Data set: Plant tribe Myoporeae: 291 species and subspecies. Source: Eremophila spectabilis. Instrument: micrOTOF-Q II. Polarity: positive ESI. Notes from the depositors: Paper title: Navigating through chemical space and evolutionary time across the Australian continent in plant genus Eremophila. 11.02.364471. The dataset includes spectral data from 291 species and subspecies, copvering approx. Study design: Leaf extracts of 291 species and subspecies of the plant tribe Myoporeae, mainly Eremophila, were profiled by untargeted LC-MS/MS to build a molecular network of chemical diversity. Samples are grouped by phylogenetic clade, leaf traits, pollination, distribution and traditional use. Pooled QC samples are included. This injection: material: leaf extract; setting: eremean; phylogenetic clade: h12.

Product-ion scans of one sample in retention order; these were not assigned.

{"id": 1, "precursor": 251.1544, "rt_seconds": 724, "x": [67.0539,69.0687,81.0704,83.0852,91.0534,95.0845,107.0831,113.0968,123.0778,131.0856,133.0945,135.0796,145.0990,149.0971,151.0752,152.0789,159.0810,160.0834,165.0925,173.0962,177.0902,187.1121,215.1444], "RelativeIntensity": [40,38,33,225,37,125,35,104,41,77,37,67,76,37,1000,95,168,35,54,64,195,31,51]}

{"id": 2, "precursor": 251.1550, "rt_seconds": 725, "x": [69.0701,83.0853,93.0718,95.0853,105.0701,113.0955,119.0840,123.0788,131.0864,135.0792,145.1017,151.0742,152.0795,159.0795,159.1107,160.0856,165.0907,173.0949,177.0901,215.1415], "RelativeIntensity": [30,165,33,143,33,80,36,50,57,33,44,1000,84,157,32,33,52,56,136,37]}

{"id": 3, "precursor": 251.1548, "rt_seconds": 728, "x": [69.0705,83.0856,91.0542,93.0689,95.0838,105.0695,107.0846,109.0625,113.0968,119.0866,121.0628,123.0798,123.1143,131.0855,135.0814,145.0984,151.0748,152.0791,159.0806,165.0915,173.0934,177.0919,178.0953,187.1464,191.1422], "RelativeIntensity": [57,151,43,53,135,45,45,35,75,41,30,36,33,78,44,57,1000,83,196,37,77,121,35,31,66]}

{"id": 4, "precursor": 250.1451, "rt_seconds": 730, "x": [69.0712,79.0564,81.0696,83.0847,91.0524,93.0744,95.0854,105.0711,106.0721,107.0894,109.0972,113.0924,119.0857,121.1028,123.0776,123.1166,131.0846,133.1012,135.0792,135.1099,145.1014,146.0991,147.0768,147.1173,149.0925,151.0740,152.0804,159.0773,164.0835,165.0872,173.0930,173.1294,177.0893,191.1418,192.1464,215.1412], "RelativeIntensity": [50,49,52,117,53,116,137,71,42,66,44,51,63,49,57,49,88,63,67,53,138,51,56,59,49,1000,132,106,68,45,57,71,86,333,90,55]}

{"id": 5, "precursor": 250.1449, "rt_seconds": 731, "x": [69.0669,83.0844,93.0735,95.0446,95.0850,97.0668,105.0686,107.0848,113.0943,119.0901,121.1025,123.0778,131.0832,133.1061,135.0790,137.0938,138.0720,143.0839,145.1019,147.1154,149.0916,149.1304,151.0749,152.0754,159.0778,162.0959,163.1598,164.0808,165.1225,171.1166,173.0954,173.1320,177.0927,191.1413,192.1394,215.1507], "RelativeIntensity": [68,125,76,46,104,56,148,166,64,81,78,70,154,42,100,66,88,66,132,78,85,99,1000,62,143,47,45,135,58,42,82,144,94,450,45,68]}

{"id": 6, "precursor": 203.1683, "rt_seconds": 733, "x": [67.0538,69.0699,77.0366,79.0538,81.0694,91.0544,93.0696,95.0856,96.1150,105.0688,106.0736,107.0860,109.1004,119.0836,120.0881,121.1029,123.1161,131.0908,133.0985,145.1025,146.1062,147.1158,148.1223,159.1146,161.1295], "RelativeIntensity": [250,242,103,203,350,739,424,429,55,1000,55,167,282,731,120,118,112,83,354,82,49,581,123,57,143]}

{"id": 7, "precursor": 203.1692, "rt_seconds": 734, "x": [67.0547,68.0563,69.0704,77.0398,79.0536,81.0701,83.0844,91.0541,92.0583,93.0712,95.0856,104.0609,105.0698,106.0747,107.0850,108.0891,109.1010,110.1030,115.0480,117.0731,118.0723,119.0849,120.0950,121.1012,123.1155,131.0830,133.1016,134.1009,145.1021,146.1049,147.1158,148.1208,159.1226,160.1272,161.1374,173.1257], "RelativeIntensity": [194,50,201,91,154,347,41,994,115,304,636,48,1000,106,227,55,292,112,35,51,51,961,90,150,123,242,204,82,205,85,859,61,67,63,74,65]}

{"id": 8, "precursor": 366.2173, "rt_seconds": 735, "x": [81.0695,87.0425,95.0848,99.0410,109.0992,139.0752,143.0907,173.1286,175.1469,215.1361,243.1572,243.1929,257.1861,257.2390,271.1689,285.1895,286.1845,287.1740,289.1802,303.1948,304.1989,331.1181,331.1894,349.2031], "RelativeIntensity": [53,58,70,87,67,56,76,72,55,76,55,59,91,70,92,94,58,53,81,1000,106,57,71,122]}

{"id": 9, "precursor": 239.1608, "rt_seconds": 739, "x": [67.0540,69.0723,79.0537,81.0696,91.0541,93.0690,95.0859,97.0659,105.0688,107.0860,109.0647,109.1000,111.0811,119.0854,121.1031,123.0843,123.1160,133.1012,135.1112,136.1211,137.1327,145.1001,147.1152,149.1318,151.1118,159.1254,161.1299,179.1438,180.1435], "RelativeIntensity": [66,71,71,122,44,155,153,52,37,281,63,238,70,42,112,55,98,62,37,33,36,47,39,35,229,33,39,1000,162]}

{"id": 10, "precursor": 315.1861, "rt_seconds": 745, "x": [81.0695,119.0834,121.1005,133.1020,145.1037,157.0951,159.1192,169.0965,173.0960,174.1003,185.0916,185.1310,187.1428,190.1191,197.1333,199.1075,211.1432,213.1370,223.1415,225.1579,225.2078,226.1267,227.1398,228.1401,239.1421,240.1480,241.1525,243.1751,253.1970,269.1957,279.1765,285.0837,297.1870,299.0533,300.0632,301.0667], "RelativeIntensity": [84,73,51,40,52,54,37,53,122,36,65,45,58,38,50,40,80,61,49,44,46,36,131,42,192,48,81,44,46,95,49,40,100,87,1000,201]}

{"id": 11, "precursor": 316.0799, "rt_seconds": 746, "x": [239.1428,285.0408,299.0609,300.0627,301.0647,302.0682], "RelativeIntensity": [45,35,38,1000,187,56]}

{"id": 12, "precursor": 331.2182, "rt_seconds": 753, "x": [59.0459,97.0995,101.0592,105.0697,119.0858,120.0876,129.0576,131.0838,139.0726,142.0772,145.1009,155.0866,157.1018,158.1015,159.1171,169.0995,171.1152,183.1168,185.1359,187.1497,188.1502,197.1386,199.1539,207.1189,209.1335,210.1507,211.1484,221.1292,223.1492,224.1518,225.1633,253.1928,263.1768,264.1917,281.1901,299.1949], "RelativeIntensity": [62,118,129,123,227,56,189,96,86,70,222,52,1000,180,122,182,228,167,150,356,54,78,65,149,242,53,219,120,667,149,321,70,247,75,241,89]}

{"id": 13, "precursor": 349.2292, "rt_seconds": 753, "x": [95.0833,97.1004,101.0575,105.0673,119.0832,129.0522,139.0777,142.0750,143.0839,145.0995,157.1016,158.1071,159.1126,169.1019,171.1150,183.1158,185.1304,187.1509,197.1330,207.1178,209.1310,210.1311,211.1476,212.1471,221.1293,223.1473,224.1531,225.1628,239.1524,253.1895,263.1801,271.2026,281.1895,282.1902,297.1867,299.1989], "RelativeIntensity": [72,229,76,82,283,69,98,143,78,248,1000,180,117,113,264,177,97,186,109,211,195,78,229,75,173,830,156,302,136,151,359,76,403,136,117,194]}

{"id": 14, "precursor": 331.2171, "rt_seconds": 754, "x": [81.0732,95.0851,101.0609,105.0703,119.0856,125.0957,129.0525,131.0847,133.0997,139.0733,142.0789,143.0871,145.1015,155.0898,157.1011,158.1053,159.1183,169.0999,170.1043,171.1158,183.1165,185.1337,187.1494,197.1327,207.1154,208.1189,209.1367,211.1490,223.1478,224.1485,225.1628,253.1944,263.1813,264.1846,281.1902,299.1989], "RelativeIntensity": [84,88,73,97,227,88,73,137,62,71,110,57,310,59,1000,86,86,245,64,218,166,175,362,117,144,57,152,217,491,83,300,87,231,80,178,80]}

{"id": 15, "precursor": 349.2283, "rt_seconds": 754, "x": [95.0851,97.1022,101.0593,105.0694,109.0999,119.0867,125.0947,129.0559,131.0833,139.0736,145.0984,157.1018,158.1061,159.1157,169.1010,171.1166,183.1176,185.1305,187.1495,197.1308,207.1177,209.1338,211.1507,221.1270,223.1477,224.1535,225.1658,226.1684,239.1419,253.1963,263.1758,264.1806,271.2023,281.1889,282.1933,299.1946], "RelativeIntensity": [90,127,68,77,74,246,66,76,73,122,193,1000,80,126,253,355,110,189,182,129,180,234,229,110,658,114,244,72,117,165,353,70,92,330,75,126]}

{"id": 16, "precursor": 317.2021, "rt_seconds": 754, "x": [272.0678,285.0387,286.0461,299.0560,300.0624,301.0663,302.0683,315.0868], "RelativeIntensity": [30,70,33,47,1000,780,95,333]}

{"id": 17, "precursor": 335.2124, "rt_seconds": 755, "x": [69.0327,81.0700,87.0430,93.0707,95.0868,105.0689,107.0855,109.1007,115.0386,119.0843,121.1014,133.1002,135.0791,139.0758,145.1012,147.1157,157.0995,159.1167,161.0959,161.1329,163.1111,171.1174,175.1127,187.1485,199.1452,205.1587,211.1482,225.1263,225.1615,229.1527,239.1446,253.1948,271.2057,281.1889,289.2156,299.1969], "RelativeIntensity": [739,357,342,360,559,605,672,596,385,942,722,409,841,763,556,518,502,526,354,942,336,301,919,1000,314,630,394,433,392,440,388,379,919,411,326,544]}

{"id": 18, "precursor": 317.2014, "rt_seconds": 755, "x": [105.0694,107.0850,135.0800,161.0973,175.1104,187.1469,271.2050,285.0407,299.0539,299.1972,300.0626,301.0662,302.0679,315.0870], "RelativeIntensity": [35,41,43,31,36,39,37,62,54,33,1000,780,103,370]}

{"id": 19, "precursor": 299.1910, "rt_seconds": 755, "x": [93.0681,95.0853,105.0697,109.1008,119.0863,123.0794,133.1070,142.0769,145.0992,147.1191,155.0853,157.1003,158.1037,159.1169,169.1021,171.1143,183.1172,185.1288,197.1321,198.1337,207.1118,209.1278,210.1441,211.1430,212.1536,223.1457,224.1524,225.1606,226.1353,226.1640,239.1409,253.1991,257.0426,271.2033,281.1882,285.0378], "RelativeIntensity": [121,151,110,103,230,102,161,114,169,120,182,870,117,280,284,301,403,130,220,110,95,204,98,321,144,1000,243,609,94,128,234,115,167,117,229,160]}

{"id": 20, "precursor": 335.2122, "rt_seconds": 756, "x": [69.0330,81.0680,87.0443,93.0697,95.0857,105.0699,107.0857,109.1020,115.0378,119.0848,121.0635,121.1002,133.1014,135.0805,137.0956,139.0738,145.1022,147.1166,157.1020,159.1163,161.0957,161.1319,175.1117,177.1264,187.1478,197.1316,199.1445,205.1589,211.1479,225.1288,225.1602,239.1401,253.1955,271.2054,281.1892,299.1997], "RelativeIntensity": [482,286,242,300,363,465,526,564,385,650,241,672,446,513,246,694,464,562,335,495,326,680,823,224,1000,243,289,540,260,374,425,282,396,894,440,503]}

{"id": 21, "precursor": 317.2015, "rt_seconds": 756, "x": [69.0332,81.0685,93.0712,95.0870,105.0685,107.0860,109.0994,119.0852,121.0980,133.1004,135.0798,145.1014,147.1153,159.1155,175.1104,211.1485,223.1508,225.1632,257.0433,271.2060,285.0369,299.0568,299.1998,300.0630,301.0652,302.0670,315.0865], "RelativeIntensity": [41,44,32,44,44,60,40,70,34,31,44,43,43,54,52,30,36,34,36,48,53,41,45,1000,720,119,360]}

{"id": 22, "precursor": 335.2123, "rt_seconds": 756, "x": [69.0334,81.0686,93.0697,95.0853,105.0698,107.0850,109.1016,115.0386,119.0862,121.1006,133.1010,135.0803,135.1160,139.0751,145.1018,147.1163,149.0943,157.1019,159.1165,161.0922,161.1321,163.1453,175.1110,187.1470,199.1492,205.1578,211.1493,213.1615,225.1306,225.1586,229.1567,239.1453,253.1923,271.2065,281.1877,299.2021], "RelativeIntensity": [652,307,329,482,517,554,637,329,766,674,473,630,262,728,401,651,260,298,516,321,825,300,936,1000,298,590,281,286,341,388,298,322,475,834,464,453]}

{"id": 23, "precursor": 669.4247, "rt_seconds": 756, "x": [205.1593,271.2050,281.1886,289.2139,299.2003,300.2038,317.2118,318.2125,335.2228,336.2210], "RelativeIntensity": [66,47,68,63,546,106,1000,253,330,81]}

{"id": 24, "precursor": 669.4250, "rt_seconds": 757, "x": [205.1589,271.2029,281.1862,289.2155,299.2010,300.2043,317.2108,318.2149,335.2219,336.2262], "RelativeIntensity": [103,54,46,42,548,94,1000,203,294,63]}

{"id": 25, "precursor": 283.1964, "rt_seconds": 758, "x": [107.0838,109.0974,139.1237,143.0788,155.0845,157.1024,158.0985,169.1012,169.1475,171.1189,179.0853,183.1161,184.1205,185.1310,193.0985,194.1074,195.1170,196.1176,197.1318,199.1547,207.1222,208.1275,209.1329,210.1359,211.1484,213.1664,214.1622,223.1494,224.1513,225.1613,226.1721,227.1434,228.1432,255.2087,265.1964,266.2033], "RelativeIntensity": [51,44,47,57,86,63,47,219,54,128,158,94,84,87,60,201,363,62,114,63,66,84,1000,333,121,145,54,904,226,185,46,46,49,68,219,61]}

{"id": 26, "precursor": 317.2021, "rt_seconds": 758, "x": [69.0329,81.0689,93.0713,95.0855,105.0695,107.0866,109.1007,119.0856,121.1010,133.1005,135.1167,139.0751,145.1010,147.1165,157.0994,159.1168,173.1314,187.1471,189.1634,195.1158,209.1325,210.1403,211.1492,213.1642,223.1487,225.1637,227.1802,255.2083,265.1957,283.2091,285.0422,300.0628,301.0669,301.2130,302.0681,315.0858], "RelativeIntensity": [107,383,137,222,213,152,142,326,345,161,81,301,192,159,80,694,92,159,1000,156,623,80,99,177,442,104,146,89,159,82,91,976,769,92,91,277]}

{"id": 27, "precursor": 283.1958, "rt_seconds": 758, "x": [69.0693,155.0825,157.1039,167.0899,169.0993,170.1023,171.1201,179.0854,181.0988,183.1187,193.1010,194.1065,195.1180,196.1233,197.1294,199.1475,208.1248,209.1322,210.1376,211.1461,213.1642,223.1470,224.1488,225.1633,226.1655,227.1410,227.1719,228.1722,250.1768,265.1922,266.2037], "RelativeIntensity": [32,43,117,32,184,46,36,74,58,121,52,137,282,50,40,80,46,882,228,171,132,1000,175,141,57,65,44,35,41,102,53]}

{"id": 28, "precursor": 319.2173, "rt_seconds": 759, "x": [69.0323,81.0698,93.0705,95.0854,105.0697,107.0850,109.1014,115.0379,119.0856,121.1010,131.0843,133.0997,139.0749,145.1012,147.1164,157.1014,159.1166,160.1190,161.1310,171.1153,173.1319,187.1485,189.1635,190.1665,195.1159,209.1314,210.1383,211.1449,213.1641,223.1475,224.1512,225.1610,227.1786,265.1939,283.2023,301.2173], "RelativeIntensity": [103,364,100,148,169,99,74,57,251,321,62,192,277,160,99,63,684,101,78,85,98,89,1000,112,133,502,125,84,103,414,58,88,142,185,93,67]}

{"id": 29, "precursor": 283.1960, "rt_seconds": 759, "x": [105.0770,155.0863,157.0989,169.1013,170.1029,171.1126,179.0849,180.0886,181.1035,182.1052,183.1150,185.1300,193.1034,194.1068,195.1163,196.1216,197.1308,199.1470,208.1292,209.1312,210.1382,211.1492,213.1673,223.1483,224.1484,225.1617,226.1691,227.1438,250.1737,255.2099,265.1927,266.1957], "RelativeIntensity": [44,56,101,150,32,67,63,32,88,43,111,40,36,125,352,83,44,74,39,965,277,103,130,1000,144,143,33,44,36,36,143,54]}

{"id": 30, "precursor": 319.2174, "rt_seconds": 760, "x": [69.0337,81.0703,93.0699,95.0846,105.0699,107.0848,109.1000,115.0385,119.0850,121.1010,133.1016,139.0748,145.1001,147.1159,157.0994,159.1167,160.1209,161.1313,169.1015,171.1164,173.1320,187.1478,189.1633,190.1673,195.1167,209.1321,210.1378,211.1468,213.1635,223.1484,224.1516,225.1622,227.1782,265.1958,283.2065,301.2175], "RelativeIntensity": [71,338,115,163,189,111,88,65,276,336,184,315,169,124,71,628,86,66,72,68,78,97,1000,153,122,526,143,76,143,410,68,109,161,189,92,89]}
